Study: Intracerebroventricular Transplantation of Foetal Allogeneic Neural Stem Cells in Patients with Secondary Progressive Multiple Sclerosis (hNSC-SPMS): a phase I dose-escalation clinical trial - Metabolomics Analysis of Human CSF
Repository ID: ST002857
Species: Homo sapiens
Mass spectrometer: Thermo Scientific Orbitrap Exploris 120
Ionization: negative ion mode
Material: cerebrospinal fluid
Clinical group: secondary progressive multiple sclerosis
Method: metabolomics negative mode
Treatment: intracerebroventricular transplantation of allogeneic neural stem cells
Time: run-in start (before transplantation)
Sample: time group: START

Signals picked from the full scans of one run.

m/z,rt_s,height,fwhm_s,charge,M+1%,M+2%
255.1602,111,8.6e4,3,-,-,-
122.0247,111,7.4e4,9,-,-,-
271.1551,111,7.0e4,8,-,-,-
177.0952,111,6.8e4,3,-,-,-
641.0906,111,6.8e4,7,-,-,-
317.0470,111,6.5e4,1,-,-,-
185.1183,112,1.0e6,1,1,10,-
175.0616,112,6.1e5,1,-,-,-
287.0800,112,3.1e5,6,-,-,-
101.0244,112,2.8e5,18,-,-,-
353.0316,112,2.1e5,4,-,-,-
136.8632,112,1.1e5,2,-,-,-
131.0350,112,7.7e4,20,-,-,-
286.0826,112,4.0e5,6,1,24,-
302.0733,112,3.4e5,5,-,-,-
167.1190,112,1.5e5,1,-,-,-
281.0882,112,1.4e5,6,-,-,-
356.0162,112,1.3e5,4,-,-,-
297.1343,112,1.2e5,2,-,-,-
87.0452,112,9.9e4,24,-,-,-
222.0666,112,9.4e4,7,-,-,-
357.1555,112,8.4e4,2,-,-,-
241.1080,112,8.0e4,2,-,-,-
291.1450,112,7.3e4,2,-,-,-
343.1397,112,6.5e4,3,-,-,-
141.0557,112,6.2e4,4,-,-,-
149.0096,112,3.7e5,1,-,-,-
182.0354,112,2.3e5,1,-,-,-
377.0217,112,1.8e5,4,-,-,-
507.1215,112,1.6e5,9,-,-,-
355.0185,112,1.1e5,6,-,-,-
223.0202,112,9.7e4,6,-,-,-
245.0931,112,9.0e4,1,-,-,-
82.9542,112,6.8e4,9,-,-,-
257.1758,112,6.2e4,6,-,-,-
300.0982,112,7.4e5,6,1,23,-
201.1496,112,3.1e5,2,-,-,-
117.9287,112,3.1e5,6,-,-,-
355.0287,112,7.7e4,4,-,-,-
277.0753,112,7.1e4,4,-,-,-
375.2754,112,6.5e4,8,-,-,-
443.1415,113,5.8e5,6,1,26,-
276.0538,113,4.2e5,5,1,11,32
339.0028,113,2.0e5,6,-,-,-
482.2613,113,1.7e5,1,-,-,-
267.0725,113,1.7e5,6,-,-,-
283.1552,113,1.2e5,1,-,-,-
279.0482,113,9.6e4,6,-,-,-
237.1166,113,9.4e4,1,-,-,-
222.0704,113,8.7e4,4,-,-,-
339.1635,113,7.4e4,1,-,-,-
367.0317,113,7.3e4,3,-,-,-
307.1039,113,1.4e6,1,-,-,-
225.0076,113,7.5e5,1,-,-,-
297.0751,113,6.2e5,1,-,-,-
262.0979,113,3.8e5,1,-,-,-
121.0295,113,3.3e5,6,-,-,-
321.0807,113,3.1e5,6,-,-,-
310.1636,113,1.7e5,1,-,-,-
324.1793,113,1.5e5,1,-,-,-
327.1636,113,1.2e5,2,-,-,-
309.1010,113,9.4e4,1,-,-,-
141.0921,113,9.0e4,2,-,-,-
162.0197,113,8.1e4,4,-,-,-
465.1620,113,7.7e4,1,-,-,-
403.2338,113,7.0e4,2,-,-,-
264.1581,113,6.3e4,1,-,-,-
129.0921,113,7.3e5,1,-,-,-
286.0866,113,3.6e5,6,-,-,-
178.0874,113,8.6e4,1,-,-,-
128.0046,113,6.9e4,4,-,-,-
225.1496,114,3.1e5,1,-,-,-
233.0461,114,1.0e5,2,-,-,-
275.1140,114,8.8e4,3,-,-,-
259.0826,114,7.4e4,1,-,-,-
302.0991,114,7.3e4,6,-,-,-
161.1003,114,5.8e5,4,-,-,-
253.1445,114,3.0e5,2,1,19,-
136.8632,114,1.7e5,2,-,-,-
587.3075,114,1.3e5,1,-,-,-
297.0653,114,1.1e5,7,-,-,-
209.1548,114,7.6e4,2,-,-,-
343.1249,114,7.5e4,5,-,-,-
199.1340,114,2.6e5,5,-,-,-
151.0401,114,1.3e6,2,1,10,-
243.1602,114,2.6e5,2,-,-,-
136.0166,114,1.9e5,1,-,-,-
194.9058,114,1.3e5,8,-,-,-
338.0602,114,1.3e5,8,-,-,-
357.1227,114,7.0e4,3,-,-,-
155.0714,115,8.6e4,6,-,-,-
227.7937,115,8.4e4,1,-,-,-
301.0057,115,1.0e6,2,-,-,-
182.9886,115,8.4e5,1,-,-,-
301.0601,115,7.9e5,1,-,-,-
373.0451,115,3.4e5,1,-,-,-
135.0452,115,2.8e5,3,-,-,-
142.0203,115,2.3e5,23,-,-,-
102.9568,115,2.1e5,8,-,-,-
302.0052,115,2.0e5,2,-,-,-
